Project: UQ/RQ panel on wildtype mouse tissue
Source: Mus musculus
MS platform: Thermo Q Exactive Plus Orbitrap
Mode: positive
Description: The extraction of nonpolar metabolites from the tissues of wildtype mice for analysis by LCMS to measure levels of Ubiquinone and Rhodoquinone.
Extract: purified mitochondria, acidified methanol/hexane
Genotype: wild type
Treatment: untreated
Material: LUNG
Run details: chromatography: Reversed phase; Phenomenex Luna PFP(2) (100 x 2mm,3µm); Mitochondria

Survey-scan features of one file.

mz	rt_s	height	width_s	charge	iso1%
792.577	311	2.6e4	18	1	72
752.704	311	2.4e4	20	-	-
643.611	311	2.1e4	7	-	-
777.462	311	1.9e4	3	-	-
645.332	311	1.7e4	4	1	49
641.588	311	4.6e4	12	-	-
842.704	311	3.3e4	18	-	-
969.759	311	2.3e4	6	-	-
746.689	311	2.0e4	14	-	-
601.573	311	1.9e4	7	-	-
792.747	311	1.8e4	12	-	-
958.775	311	1.6e4	10	-	-
687.545	312	4.4e4	2	-	-
839.678	312	4.0e4	11	-	-
688.528	312	3.7e4	9	-	-
703.535	312	3.2e4	4	-	-
643.368	312	2.7e4	30	-	-
692.660	312	2.4e4	7	-	-
967.778	312	2.2e4	7	-	-
711.640	312	2.2e4	12	-	-
830.693	312	2.1e4	4	-	-
816.650	312	2.0e4	6	-	-
942.242	312	1.7e4	5	-	-
677.657	312	1.5e4	17	-	-
954.790	312	1.4e4	4	-	-
853.739	313	5.4e4	9	1	72
914.781	313	5.4e4	11	-	-
940.778	313	3.5e4	3	-	-
930.735	313	3.4e4	10	-	-
909.686	313	3.3e4	9	-	-
704.522	313	3.0e4	17	-	-
734.698	313	2.7e4	6	-	-
840.695	313	2.6e4	4	-	-
669.418	313	2.6e4	6	-	-
879.762	313	2.5e4	17	-	-
848.782	313	2.4e4	34	-	-
676.667	313	2.4e4	7	-	-
857.672	313	2.0e4	6	-	-
865.687	313	4.5e4	7	1	80
889.793	313	4.1e4	4	-	-
817.458	313	4.0e4	4	1	51
906.799	313	3.4e4	3	-	-
923.765	313	3.1e4	13	-	-
672.630	313	2.7e4	5	-	-
864.764	313	2.4e4	7	-	-
657.591	313	2.3e4	9	-	-
767.532	313	2.2e4	40	-	-
684.639	313	2.0e4	6	-	-
926.772	313	2.0e4	22	-	-
714.640	313	1.7e4	3	-	-
819.606	313	1.4e4	6	-	-
747.694	313	1.4e4	22	-	-
879.595	313	1.4e4	7	-	-
834.733	314	5.1e4	8	1	49
808.716	314	3.6e4	22	1	54
713.652	314	3.2e4	7	-	-
828.717	314	3.0e4	11	-	-
820.724	314	2.9e4	6	1	69
804.731	314	1.8e4	18	-	-
743.656	314	1.6e4	9	-	-
913.760	315	4.9e4	9	-	-
662.648	315	4.7e4	9	-	-
635.464	315	3.1e4	21	-	-
939.768	315	3.0e4	12	-	-
750.728	315	3.0e4	7	-	-
663.643	315	2.9e4	7	-	-
751.522	315	2.6e4	23	-	-
811.715	315	2.3e4	14	-	-
691.663	315	2.1e4	5	-	-
971.261	315	2.0e4	4	2	155
856.725	315	1.9e4	10	-	-
957.760	315	1.6e4	11	-	-
689.640	315	1.3e4	9	-	-
891.700	315	4.8e4	10	1	75
970.761	315	4.6e4	12	1	66
796.538	315	2.9e4	7	-	-
946.739	315	2.8e4	3	-	-
738.671	315	2.5e4	18	1	71
922.708	315	2.3e4	2	-	-
757.686	315	2.1e4	2	-	-
691.648	315	2.0e4	25	-	-
784.698	315	1.8e4	10	-	-
844.687	315	1.7e4	3	-	-
707.668	315	1.3e4	3	-	-
916.740	316	5.4e4	4	-	-
755.688	316	2.9e4	6	-	-
774.608	316	2.7e4	6	-	-
850.773	316	2.6e4	25	-	-
697.658	316	2.4e4	6	-	-
729.630	316	2.1e4	8	-	-
823.739	316	2.1e4	28	-	-
766.692	316	2.0e4	7	1	64
949.689	316	1.9e4	2	-	-
733.541	316	1.7e4	17	-	-
762.709	316	1.7e4	6	-	-
996.779	316	1.7e4	5	1	80
937.752	316	5.0e4	12	-	-
932.801	316	4.2e4	7	-	-
940.802	316	2.8e4	10	-	-
903.706	316	2.1e4	7	-	-
